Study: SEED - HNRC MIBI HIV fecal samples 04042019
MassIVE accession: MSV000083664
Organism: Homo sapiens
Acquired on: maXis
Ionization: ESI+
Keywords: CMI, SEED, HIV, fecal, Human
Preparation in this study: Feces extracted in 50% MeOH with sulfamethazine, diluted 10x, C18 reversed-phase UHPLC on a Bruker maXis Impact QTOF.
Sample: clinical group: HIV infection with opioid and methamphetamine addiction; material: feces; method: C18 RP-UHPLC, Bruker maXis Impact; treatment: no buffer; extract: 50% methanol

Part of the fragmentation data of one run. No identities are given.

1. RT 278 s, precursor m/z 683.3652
126.091[0.049];
180.101[0.053];
192.101[0.158];
194.116[0.326];
195.118[0.061];
204.101[0.117];
220.095[0.081];
266.101[1.000];
267.103[0.166];
293.186[0.063];
303.169[0.226];
304.170[0.052];
317.185[0.048];
319.200[0.227];
320.205[0.059];
345.179[0.052];
391.185[0.160];
392.188[0.057]

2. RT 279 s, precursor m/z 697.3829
126.090[0.104];
180.100[0.277];
190.121[0.171];
206.117[0.254];
208.131[0.538];
209.136[0.113];
218.116[0.422];
262.106[0.182];
273.195[0.116];
280.116[0.474];
301.154[0.136];
303.169[0.377];
333.217[1.000];
334.221[0.233];
335.199[0.102];
405.199[0.120];
470.266[0.154];
595.350[0.235]

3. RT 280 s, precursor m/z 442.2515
83.085[0.261];
108.079[0.088];
124.074[0.104];
126.090[0.621];
127.093[0.080];
150.090[0.098];
151.094[0.072];
166.086[0.096];
168.101[0.377];
169.104[0.114];
180.100[0.184];
181.107[0.082];
299.144[0.085];
301.157[0.100];
325.152[0.087];
343.164[1.000];
344.171[0.122];
440.275[0.095]

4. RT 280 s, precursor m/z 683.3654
126.089[0.068];
176.105[0.040];
194.117[0.456];
195.119[0.045];
204.100[0.136];
220.095[0.150];
266.101[1.000];
267.104[0.145];
293.184[0.060];
303.169[0.250];
319.201[0.218];
320.201[0.048];
329.184[0.040];
345.180[0.044];
391.186[0.149];
392.189[0.044];
470.267[0.040];
595.348[0.040]

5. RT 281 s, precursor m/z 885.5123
180.099[0.020];
343.165[0.105];
466.233[0.043];
467.239[0.020];
468.248[0.099];
469.251[0.030];
591.318[0.129];
592.321[0.055];
593.333[0.086];
594.337[0.023];
633.331[0.019];
758.414[0.046];
759.419[0.051];
760.429[0.153];
761.433[0.069];
882.491[0.023];
883.498[0.362];
885.513[1.000]

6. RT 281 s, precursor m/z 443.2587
83.084[0.164];
84.090[0.039];
108.081[0.046];
124.075[0.037];
126.090[0.472];
127.093[0.051];
133.101[0.036];
150.088[0.046];
152.066[0.040];
166.084[0.035];
168.100[0.116];
180.099[0.061];
299.135[0.046];
343.165[1.000];
344.170[0.272];
380.709[0.037];
406.211[0.043];
426.296[0.035]

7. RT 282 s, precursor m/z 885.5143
180.101[0.059];
343.165[0.180];
344.169[0.042];
456.249[0.047];
466.234[0.046];
468.249[0.286];
469.253[0.084];
581.332[0.043];
591.316[0.036];
593.333[0.253];
594.336[0.096];
758.414[0.028];
759.417[0.038];
760.429[0.202];
761.432[0.100];
762.433[0.026];
883.497[0.224];
885.513[1.000]

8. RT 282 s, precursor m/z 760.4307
180.099[0.062];
268.133[0.055];
280.133[0.018];
301.153[0.028];
303.167[0.019];
343.164[1.000];
344.168[0.223];
345.168[0.048];
456.245[0.030];
466.235[0.024];
468.249[0.311];
469.254[0.105];
470.260[0.030];
593.331[0.020];
595.345[0.019];
635.351[0.023];
758.414[0.059];
760.428[0.342]

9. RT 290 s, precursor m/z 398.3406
98.095[0.027];
108.078[0.030];
115.959[0.026];
144.095[0.023];
149.130[0.023];
159.118[0.024];
168.103[0.049];
180.102[0.053];
396.320[0.060];
398.343[1.000]

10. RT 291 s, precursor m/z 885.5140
180.101[0.072];
343.165[0.742];
344.170[0.205];
466.229[0.071];
468.249[0.721];
469.254[0.281];
591.311[0.084];
593.334[0.940];
594.337[0.331];
595.338[0.081];
758.411[0.112];
759.422[0.092];
760.430[0.442];
761.429[0.145];
881.485[0.073];
882.484[0.170];
883.498[0.327];
885.511[1.000]

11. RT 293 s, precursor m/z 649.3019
126.092[0.084];
148.074[0.187];
166.084[0.168];
168.102[0.107];
180.101[0.315];
295.148[0.083];
297.151[0.281];
313.151[0.098];
315.167[1.000];
316.173[0.157];
331.141[0.150];
341.144[0.127];
357.122[0.131];
646.417[0.111];
647.285[0.220];
647.347[0.121];
647.416[0.092];
649.307[0.556]

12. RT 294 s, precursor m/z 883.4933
180.100[0.025];
343.163[0.066];
344.171[0.026];
466.234[0.221];
467.236[0.073];
468.251[0.083];
469.249[0.024];
591.318[0.101];
592.320[0.038];
593.334[0.072];
594.340[0.029];
756.398[0.043];
757.406[0.033];
758.412[0.148];
759.418[0.128];
760.423[0.064];
881.484[0.172];
883.497[1.000]
